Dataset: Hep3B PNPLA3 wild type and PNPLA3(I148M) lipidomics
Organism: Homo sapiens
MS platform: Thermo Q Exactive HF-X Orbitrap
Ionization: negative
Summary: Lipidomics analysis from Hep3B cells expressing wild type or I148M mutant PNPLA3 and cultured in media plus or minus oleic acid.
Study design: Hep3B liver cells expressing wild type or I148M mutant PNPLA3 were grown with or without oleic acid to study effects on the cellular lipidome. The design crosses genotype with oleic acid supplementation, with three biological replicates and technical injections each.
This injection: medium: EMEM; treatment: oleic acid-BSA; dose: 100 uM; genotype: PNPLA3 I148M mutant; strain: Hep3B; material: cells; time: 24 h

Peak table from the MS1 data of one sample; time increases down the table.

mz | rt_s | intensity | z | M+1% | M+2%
476.2780 | 118 | 5.3e4 | 1 | 28 | -
597.3042 | 122 | 3.8e4 | 1 | 29 | -
528.2732 | 124 | 5.6e4 | 1 | 31 | -
483.2729 | 125 | 1.2e5 | 1 | 20 | -
526.3149 | 126 | 1.3e5 | 1 | 26 | -
337.2054 | 128 | 1.5e5 | 1 | 23 | -
264.1605 | 130 | 1.4e5 | 1 | 18 | -
407.1872 | 130 | 5.2e4 | 1 | 32 | -
597.3044 | 131 | 3.9e4 | - | - | -
577.2757 | 133 | 4.6e4 | - | - | -
341.1954 | 134 | 1.3e5 | 1 | 23 | -
341.2062 | 135 | 8.6e4 | - | - | -
552.3304 | 135 | 5.2e4 | 1 | 28 | -
590.3465 | 139 | 4.0e4 | 1 | 26 | -
381.2317 | 142 | 9.9e4 | 1 | 20 | -
699.3811 | 146 | 9.1e4 | 1 | 38 | -
473.2824 | 148 | 2.0e5 | 1 | 32 | -
425.2579 | 149 | 6.6e4 | 1 | 26 | -
444.3331 | 150 | 4.5e4 | - | - | -
609.3217 | 153 | 6.3e4 | - | - | -
744.2932 | 154 | 4.0e4 | - | - | -
469.2836 | 154 | 5.7e4 | - | - | -
255.2329 | 154 | 5.5e4 | - | - | -
608.3182 | 155 | 2.1e5 | - | - | -
676.3057 | 155 | 5.0e4 | - | - | -
520.2655 | 156 | 6.3e4 | - | - | -
321.2102 | 157 | 8.5e4 | - | - | -
437.2461 | 157 | 5.6e4 | - | - | -
257.2121 | 157 | 4.3e4 | - | - | -
447.2750 | 158 | 7.4e4 | 1 | 44 | -
212.9787 | 159 | 2.7e5 | - | - | -
515.2625 | 159 | 1.9e5 | 1 | 31 | -
373.2595 | 159 | 4.2e4 | - | - | -
703.3486 | 160 | 4.4e4 | - | - | -
709.3652 | 162 | 6.8e4 | - | - | -
264.9343 | 162 | 4.2e4 | - | - | -
214.5057 | 163 | 7.7e4 | - | - | -
512.3625 | 163 | 6.4e4 | - | - | -
634.3335 | 163 | 6.3e4 | - | - | -
845.3401 | 163 | 3.8e4 | - | - | -
641.3773 | 164 | 2.3e5 | 1 | 32 | -
299.9189 | 164 | 1.1e5 | - | - | -
573.6418 | 164 | 4.8e4 | - | - | -
1101.7811 | 164 | 4.8e4 | 1 | 57 | -
441.2467 | 165 | 7.3e4 | - | - | -
492.2659 | 165 | 5.1e4 | - | - | -
232.9862 | 165 | 2.4e5 | - | - | -
214.5019 | 165 | 8.3e4 | - | - | -
484.3313 | 166 | 3.5e5 | - | - | -
553.3253 | 166 | 1.3e5 | 1 | 28 | -
546.2811 | 166 | 9.6e4 | - | - | -
288.2926 | 166 | 6.0e4 | - | - | -
348.9540 | 166 | 5.1e4 | - | - | -
271.0159 | 167 | 1.7e5 | - | - | -
384.9351 | 167 | 9.1e4 | - | - | -
281.2486 | 167 | 4.3e4 | - | - | -
401.0823 | 168 | 5.5e4 | - | - | -
491.2624 | 170 | 1.6e5 | - | - | -
423.2751 | 170 | 7.8e4 | 1 | 31 | -
301.2172 | 177 | 8.9e4 | 1 | 26 | -
524.3357 | 181 | 1.3e5 | 1 | 30 | -
599.3203 | 186 | 2.1e5 | 1 | 33 | 6
436.2832 | 186 | 1.2e5 | 1 | 22 | -
526.3515 | 190 | 9.7e4 | 1 | 24 | -
438.2992 | 191 | 4.3e4 | 1 | 22 | -
494.3252 | 191 | 4.3e4 | 1 | 21 | -
554.3463 | 192 | 3.4e5 | 1 | 30 | 6
271.2280 | 194 | 1.3e5 | 1 | 19 | -
466.2938 | 195 | 1.3e5 | 1 | 24 | 5
537.3199 | 195 | 4.4e4 | 1 | 28 | -
462.2991 | 195 | 4.0e4 | 1 | 26 | -
327.1269 | 208 | 4.1e4 | 1 | 37 | -
327.2329 | 209 | 1.6e5 | 1 | 26 | -
297.2434 | 210 | 6.2e4 | 1 | 22 | -
353.1427 | 222 | 8.4e4 | 1 | 32 | -
271.0159 | 224 | 1.4e5 | - | - | -
253.2171 | 226 | 1.7e5 | 1 | 18 | -
398.1401 | 226 | 4.9e4 | - | - | -
303.2329 | 227 | 3.0e5 | 1 | 24 | -
384.9352 | 227 | 2.3e5 | - | - | -
368.9614 | 228 | 6.9e4 | - | - | -
348.9540 | 228 | 4.7e4 | - | - | -
294.9501 | 228 | 3.8e4 | - | - | -
694.4302 | 229 | 1.5e5 | 1 | 38 | -
443.2625 | 229 | 5.9e4 | - | - | -
375.2752 | 230 | 7.3e4 | - | - | -
344.9790 | 235 | 3.8e4 | - | - | -
299.9188 | 235 | 5.0e4 | - | - | -
720.4460 | 236 | 1.5e5 | - | - | -
772.3238 | 236 | 4.6e4 | - | - | -
704.3374 | 237 | 5.7e4 | 1 | 57 | -
766.3076 | 237 | 3.7e4 | - | - | -
632.3932 | 238 | 7.3e4 | - | - | -
698.3199 | 238 | 4.8e4 | - | - | -
407.1686 | 238 | 4.6e4 | - | - | -
636.3495 | 239 | 2.0e5 | 1 | 36 | -
513.2849 | 239 | 5.0e4 | - | - | -
721.4489 | 240 | 6.2e4 | - | - | -
239.0922 | 240 | 3.9e4 | - | - | -
568.1145 | 240 | 3.7e4 | 2 | 84 | -
481.3310 | 241 | 4.0e4 | - | - | -
293.1758 | 242 | 1.9e5 | 1 | 22 | -
329.2485 | 242 | 1.1e5 | - | - | -
473.2820 | 242 | 8.8e4 | - | - | -
207.0882 | 242 | 6.7e4 | - | - | -
283.2646 | 242 | 5.4e4 | - | - | -
455.3185 | 242 | 4.5e4 | - | - | -
236.1050 | 242 | 4.2e4 | - | - | -
428.2863 | 242 | 4.1e4 | - | - | -
232.9863 | 243 | 3.7e5 | 1 | 6 | -
429.2826 | 243 | 1.4e5 | 1 | 29 | -
391.2622 | 243 | 1.4e5 | 1 | 15 | 23
719.5642 | 243 | 1.1e5 | 1 | 61 | -
455.2819 | 243 | 1.1e5 | 1 | 29 | -
214.5016 | 243 | 6.9e4 | - | - | -
418.2810 | 243 | 4.7e4 | - | - | -
221.1543 | 243 | 4.7e4 | - | - | -
610.2672 | 243 | 3.8e4 | - | - | -
548.2971 | 244 | 1.5e5 | 1 | 29 | -
279.2329 | 244 | 1.1e5 | - | - | -
616.2840 | 244 | 4.5e4 | - | - | -
264.9343 | 245 | 7.6e4 | - | - | -
311.2228 | 245 | 4.2e4 | - | - | -
534.3564 | 245 | 4.0e4 | - | - | -
348.9540 | 248 | 4.5e4 | - | - | -
828.4062 | 260 | 4.3e4 | 1 | 54 | -
552.3674 | 283 | 5.0e4 | 1 | 36 | -
464.3144 | 288 | 1.9e5 | 1 | 27 | -
210.9688 | 291 | 4.7e4 | - | - | -
554.3828 | 293 | 4.1e4 | 1 | 41 | -
582.3778 | 296 | 7.3e4 | 1 | 32 | -
299.2591 | 296 | 6.3e4 | 1 | 22 | -
222.8779 | 304 | 4.1e4 | - | - | -
635.4167 | 309 | 7.7e4 | 1 | 43 | -
356.1626 | 311 | 4.2e4 | - | - | -
214.5048 | 314 | 4.8e4 | - | - | -
400.1557 | 316 | 8.1e4 | - | - | -
355.1582 | 317 | 1.8e5 | - | - | -
255.2327 | 318 | 3.3e5 | 1 | 19 | -
371.1529 | 318 | 1.3e5 | 1 | 19 | -
301.2383 | 318 | 4.4e4 | - | - | -
204.9701 | 320 | 4.5e4 | - | - | -
207.0883 | 321 | 1.0e5 | - | - | -
759.5913 | 321 | 4.6e4 | - | - | -
332.9218 | 321 | 4.1e4 | - | - | -
811.5821 | 321 | 2.1e5 | 1 | 59 | -
862.5944 | 321 | 8.2e4 | - | - | -
827.5171 | 321 | 4.3e4 | - | - | -
214.5014 | 322 | 1.0e5 | - | - | -
215.1284 | 322 | 4.6e4 | - | - | -
296.8931 | 322 | 3.7e4 | - | - | -
758.5877 | 323 | 7.9e4 | - | - | -
411.2062 | 323 | 7.4e4 | - | - | -
766.6212 | 323 | 7.1e4 | 1 | 50 | -
829.5924 | 323 | 7.0e4 | - | - | -
299.2589 | 323 | 5.8e4 | - | - | -
407.1685 | 323 | 5.8e4 | - | - | -
210.8836 | 323 | 5.4e4 | - | - | -
344.9789 | 323 | 5.3e4 | - | - | -
203.0596 | 323 | 5.2e4 | - | - | -
242.1758 | 323 | 5.1e4 | - | - | -
315.2537 | 323 | 4.4e4 | - | - | -
294.9822 | 323 | 4.0e4 | - | - | -
398.9120 | 323 | 3.9e4 | - | - | -
424.9118 | 324 | 6.5e4 | - | - | -
227.9814 | 324 | 4.8e4 | - | - | -
857.5699 | 325 | 6.3e4 | - | - | -
311.2227 | 325 | 5.1e4 | - | - | -
356.9238 | 325 | 4.7e4 | - | - | -
229.1443 | 325 | 4.4e4 | - | - | -
839.6189 | 326 | 2.8e5 | - | - | -
795.6355 | 326 | 1.3e5 | - | - | -
508.8759 | 326 | 1.2e5 | - | - | -
550.8637 | 326 | 7.4e4 | - | - | -
498.9174 | 326 | 7.2e4 | - | - | -
379.1790 | 326 | 7.1e4 | - | - | -
313.2383 | 326 | 6.3e4 | - | - | -
333.0952 | 326 | 5.3e4 | - | - | -
436.9486 | 326 | 5.3e4 | - | - | -
637.4316 | 326 | 5.0e4 | - | - | -
298.9570 | 326 | 4.9e4 | - | - | -
243.1599 | 326 | 4.6e4 | - | - | -
481.3321 | 327 | 2.2e5 | 1 | 29 | -
400.9089 | 327 | 7.6e4 | - | - | -
588.8974 | 327 | 7.6e4 | - | - | -
482.8763 | 327 | 7.1e4 | - | - | -
585.4865 | 327 | 7.0e4 | - | - | -
650.8679 | 327 | 6.9e4 | - | - | -
841.6231 | 327 | 6.5e4 | - | - | -
560.8870 | 327 | 5.7e4 | - | - | -
556.8803 | 327 | 5.6e4 | - | - | -
239.0922 | 327 | 5.5e4 | - | - | -
366.2260 | 327 | 5.4e4 | - | - | -
566.9050 | 327 | 5.1e4 | - | - | -
365.1787 | 327 | 4.9e4 | - | - | -
297.1618 | 327 | 4.0e4 | - | - | -
656.8848 | 327 | 3.8e4 | - | - | -
699.6053 | 327 | 3.7e4 | - | - | -
316.9476 | 328 | 3.5e5 | - | - | -
514.8929 | 328 | 2.2e5 | - | - | -
